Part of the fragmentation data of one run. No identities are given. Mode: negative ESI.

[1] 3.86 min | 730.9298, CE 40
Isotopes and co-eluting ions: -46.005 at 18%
strong (>30%): 201.0716 202.0788 203.0873
medium (5-30%): 222.9375

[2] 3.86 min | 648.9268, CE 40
strong (>30%): 201.0714 202.0788 203.0871
medium (5-30%): 59.0140 141.0170 222.9368
weak (<5%): 116.9725 304.9417

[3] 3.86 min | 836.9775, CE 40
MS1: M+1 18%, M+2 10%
strong (>30%): 201.0717 202.0788 203.0872
medium (5-30%): 246.9815

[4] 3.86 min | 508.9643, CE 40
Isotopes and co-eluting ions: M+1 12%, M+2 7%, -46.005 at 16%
strong (>30%): 201.0717 202.0788 203.0873
medium (5-30%): 59.0140 141.0172 246.9817

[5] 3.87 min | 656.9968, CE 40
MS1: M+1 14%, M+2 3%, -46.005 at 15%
strong (>30%): 201.0720 202.0788 203.0870
medium (5-30%): 59.0139 141.0175 246.9832 328.9833

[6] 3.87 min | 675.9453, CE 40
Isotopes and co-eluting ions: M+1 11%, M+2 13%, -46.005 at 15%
strong (>30%): 201.0717 202.0788 203.0875
medium (5-30%): 61.9885 331.9584

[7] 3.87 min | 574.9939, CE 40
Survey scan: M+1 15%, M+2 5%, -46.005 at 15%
strong (>30%): 201.0721 202.0788 203.0874
medium (5-30%): 59.0140 246.9821 328.9852
weak (<5%): 141.0174

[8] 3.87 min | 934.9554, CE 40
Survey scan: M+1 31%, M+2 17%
strong (>30%): 201.0714 202.0788 203.0869
medium (5-30%): 246.9819
weak (<5%): 61.9886

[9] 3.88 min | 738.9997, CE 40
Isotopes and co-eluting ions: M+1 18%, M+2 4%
strong (>30%): 201.0712 202.0788 203.0869
medium (5-30%): 59.0137 141.0176 246.9823 328.9889 410.9908

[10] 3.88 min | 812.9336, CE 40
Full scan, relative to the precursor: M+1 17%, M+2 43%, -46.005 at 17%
strong (>30%): 201.0711 202.0788 203.0869
medium (5-30%): 61.9887
weak (<5%): 222.9368

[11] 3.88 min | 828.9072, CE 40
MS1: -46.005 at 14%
strong (>30%): 201.0717 202.0788 203.0871
medium (5-30%): 222.9375
weak (<5%): 61.9886

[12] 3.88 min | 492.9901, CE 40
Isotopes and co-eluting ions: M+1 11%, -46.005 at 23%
strong (>30%): 201.0714 202.0788 203.0872
medium (5-30%): 59.0141 141.0175 246.9817

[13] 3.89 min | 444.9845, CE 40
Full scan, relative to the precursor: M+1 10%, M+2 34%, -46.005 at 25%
strong (>30%): 201.0716 202.0788 203.0872
medium (5-30%): 116.9726

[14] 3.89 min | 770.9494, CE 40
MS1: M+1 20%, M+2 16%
strong (>30%): 201.0715 202.0788 203.0871
weak (<5%): 61.9884

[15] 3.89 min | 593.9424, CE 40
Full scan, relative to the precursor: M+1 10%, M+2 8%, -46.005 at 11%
strong (>30%): 201.0717 202.0788 203.0874
medium (5-30%): 61.9886 331.9582

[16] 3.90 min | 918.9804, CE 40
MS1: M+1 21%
strong (>30%): 201.0717 202.0788 203.0869
medium (5-30%): 61.9885 246.9819
weak (<5%): 410.9898

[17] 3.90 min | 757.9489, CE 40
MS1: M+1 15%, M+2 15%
strong (>30%): 201.0716 202.0788 203.0872
medium (5-30%): 61.9885

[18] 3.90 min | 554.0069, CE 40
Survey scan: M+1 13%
strong (>30%): 201.0711 202.0788 203.0870
medium (5-30%): 61.9886 143.9919

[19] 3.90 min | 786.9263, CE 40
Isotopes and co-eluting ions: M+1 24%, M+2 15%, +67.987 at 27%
strong (>30%): 201.0717 202.0788 203.0873
medium (5-30%): 246.9831
weak (<5%): 141.0177

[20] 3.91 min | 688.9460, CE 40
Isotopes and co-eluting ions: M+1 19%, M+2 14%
strong (>30%): 201.0711 202.0788 203.0868
medium (5-30%): 59.0139 141.0178 246.9811 328.9848 410.9882

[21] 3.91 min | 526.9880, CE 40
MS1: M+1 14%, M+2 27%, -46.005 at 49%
strong (>30%): 201.0716 202.0788 203.0872
medium (5-30%): 116.9730

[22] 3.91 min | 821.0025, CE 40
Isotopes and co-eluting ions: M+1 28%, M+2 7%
strong (>30%): 201.0717 202.0788 203.0872
medium (5-30%): 246.9823
weak (<5%): 410.9875

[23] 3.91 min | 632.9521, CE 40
strong (>30%): 141.0173 201.0711 202.0788 203.0872
medium (5-30%): 59.0140 116.9735 222.9363 223.0214 246.9810 305.0236
weak (<5%): 304.9424 386.9443

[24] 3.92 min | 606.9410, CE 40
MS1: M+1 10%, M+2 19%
strong (>30%): 201.0721 202.0788 203.0876
medium (5-30%): 59.0140 141.0171 246.9825 328.9843
weak (<5%): 203.0528 215.0588

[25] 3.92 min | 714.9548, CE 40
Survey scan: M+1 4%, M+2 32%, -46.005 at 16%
strong (>30%): 201.0712 202.0788 203.0873
medium (5-30%): 59.0140 116.9726 141.0175 222.9374 304.9403 305.0224 386.9447

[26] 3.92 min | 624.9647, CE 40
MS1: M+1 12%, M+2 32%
strong (>30%): 201.0718 202.0788 203.0874
medium (5-30%): 116.9727

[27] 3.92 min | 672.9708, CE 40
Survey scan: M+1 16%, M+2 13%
strong (>30%): 201.0716 202.0788 203.0870
medium (5-30%): 59.0139 141.0171 246.9813 328.9845 410.9892

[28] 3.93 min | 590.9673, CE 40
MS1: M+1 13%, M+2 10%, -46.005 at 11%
strong (>30%): 201.0714 202.0788 203.0874
medium (5-30%): 59.0140 141.0169 246.9816 328.9846
weak (<5%): 430.3215

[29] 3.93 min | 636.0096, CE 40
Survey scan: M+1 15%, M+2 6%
strong (>30%): 201.0710 202.0788 203.0866
medium (5-30%): 61.9886 143.9919

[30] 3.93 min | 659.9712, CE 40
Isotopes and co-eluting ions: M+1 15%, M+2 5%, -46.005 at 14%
strong (>30%): 201.0715 202.0788 203.0871
medium (5-30%): 61.9886 249.9559 331.9577

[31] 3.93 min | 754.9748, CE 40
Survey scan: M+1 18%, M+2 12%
strong (>30%): 201.0717 202.0788 203.0870
medium (5-30%): 59.0140 141.0166 246.9820 328.9860 410.9876
weak (<5%): 61.9888 202.9778

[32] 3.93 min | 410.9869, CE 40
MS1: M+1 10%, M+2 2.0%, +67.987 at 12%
strong (>30%): 201.0719 202.0788 203.0871
medium (5-30%): 59.0139 141.0172 246.9818

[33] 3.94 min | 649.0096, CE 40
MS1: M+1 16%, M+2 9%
strong (>30%): 201.0710 202.0788 203.0864
medium (5-30%): 59.0139 116.9726 141.0172 222.9366 304.9402 386.9392
weak (<5%): 408.9159 624.9387

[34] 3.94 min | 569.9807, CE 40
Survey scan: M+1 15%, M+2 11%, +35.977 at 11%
strong (>30%): 201.0714 202.0788 203.0873
medium (5-30%): 61.9886 143.9923

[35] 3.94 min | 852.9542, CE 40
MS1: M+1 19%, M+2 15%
strong (>30%): 201.0718 202.0788 203.0874
medium (5-30%): 61.9885 246.9821 328.9868
weak (<5%): 141.0166 410.9938

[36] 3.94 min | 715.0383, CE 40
strong (>30%): 201.0715 202.0788 203.0873
medium (5-30%): 59.0139 116.9726 141.0175 222.9368 304.9412 386.9437
weak (<5%): 606.9489

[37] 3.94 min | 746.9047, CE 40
strong (>30%): 201.0716 202.0788 203.0872
medium (5-30%): 222.9355
weak (<5%): 59.0141 62.9437 172.0132 269.7335 386.9425 638.3983

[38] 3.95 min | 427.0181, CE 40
strong (>30%): 201.0710 202.0788 203.0871
medium (5-30%): 59.0138 141.0172
weak (<5%): 246.9819

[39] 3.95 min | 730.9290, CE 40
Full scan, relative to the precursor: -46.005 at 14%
strong (>30%): 201.0715 202.0788 203.0873
medium (5-30%): 59.0140 116.9727 141.0176 222.9376 304.9416 386.9399
weak (<5%): 199.9801

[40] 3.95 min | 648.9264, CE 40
strong (>30%): 201.0719 202.0788 203.0874
medium (5-30%): 59.0139 116.9729 141.0166 222.9378 304.9388
weak (<5%): 351.8343 386.9442

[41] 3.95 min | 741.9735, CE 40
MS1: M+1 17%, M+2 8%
strong (>30%): 201.0717 202.0788 203.0873
medium (5-30%): 61.9885 331.9602
weak (<5%): 202.9780 292.8671 565.6030

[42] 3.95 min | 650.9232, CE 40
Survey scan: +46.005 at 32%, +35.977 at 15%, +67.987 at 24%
strong (>30%): 201.0715 202.0788 203.0874
medium (5-30%): 61.9884 143.9913

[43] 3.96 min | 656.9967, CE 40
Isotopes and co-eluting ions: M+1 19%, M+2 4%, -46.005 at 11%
strong (>30%): 201.0718 202.0788 203.0871
medium (5-30%): 59.0139 141.0171 246.9816 328.9834 410.9875
weak (<5%): 61.9885

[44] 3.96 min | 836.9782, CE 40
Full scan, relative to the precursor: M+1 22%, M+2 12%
strong (>30%): 201.0718 202.0788 203.0869
medium (5-30%): 61.9884 141.0174 246.9811 410.9875
weak (<5%): 59.0138 328.9850

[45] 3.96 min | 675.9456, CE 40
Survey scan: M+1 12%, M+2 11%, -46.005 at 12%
strong (>30%): 201.0714 202.0788 203.0868
medium (5-30%): 61.9883 249.9567 331.9600

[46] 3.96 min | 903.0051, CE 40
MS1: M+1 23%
strong (>30%): 201.0718 202.0788 203.0870
medium (5-30%): 61.9885 246.9823
weak (<5%): 59.0141 141.0169 203.0497 328.9833

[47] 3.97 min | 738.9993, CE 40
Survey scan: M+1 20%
strong (>30%): 201.0717 202.0788 203.0873
medium (5-30%): 59.0140 141.0172 246.9818 328.9843 410.9873

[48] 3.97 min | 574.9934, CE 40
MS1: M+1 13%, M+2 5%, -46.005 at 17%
strong (>30%): 201.0716 202.0788 203.0875
medium (5-30%): 59.0139 141.0172 246.9810 328.9856

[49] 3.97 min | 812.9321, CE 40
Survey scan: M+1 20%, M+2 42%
strong (>30%): 201.0714 202.0788 203.0870
medium (5-30%): 116.9737 246.9825 304.9406
weak (<5%): 222.9369 386.9437

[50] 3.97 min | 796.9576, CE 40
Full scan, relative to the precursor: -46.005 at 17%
strong (>30%): 201.0715 202.0788 203.0873
medium (5-30%): 304.9423
weak (<5%): 116.9728 141.0166 222.9383 386.9438

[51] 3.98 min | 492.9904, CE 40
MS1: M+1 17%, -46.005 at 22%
strong (>30%): 201.0718 202.0788 203.0872
medium (5-30%): 59.0140 141.0177 246.9824 328.9860
weak (<5%): 202.9796

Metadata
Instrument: Thermo Orbitrap Exploris 120
Sample: method: QC scan range m/z 390-1050; run type: pooled QC; chromatography: HILIC; Atlantis Premier BEH Z-HILIC Column (2.1 × 100 mm, 1.7 μm); material: Colon
Data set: Untargeted metabolomics of the colon tissues from TIGARf/f mice and TIGARf/fVil1-Cre mice
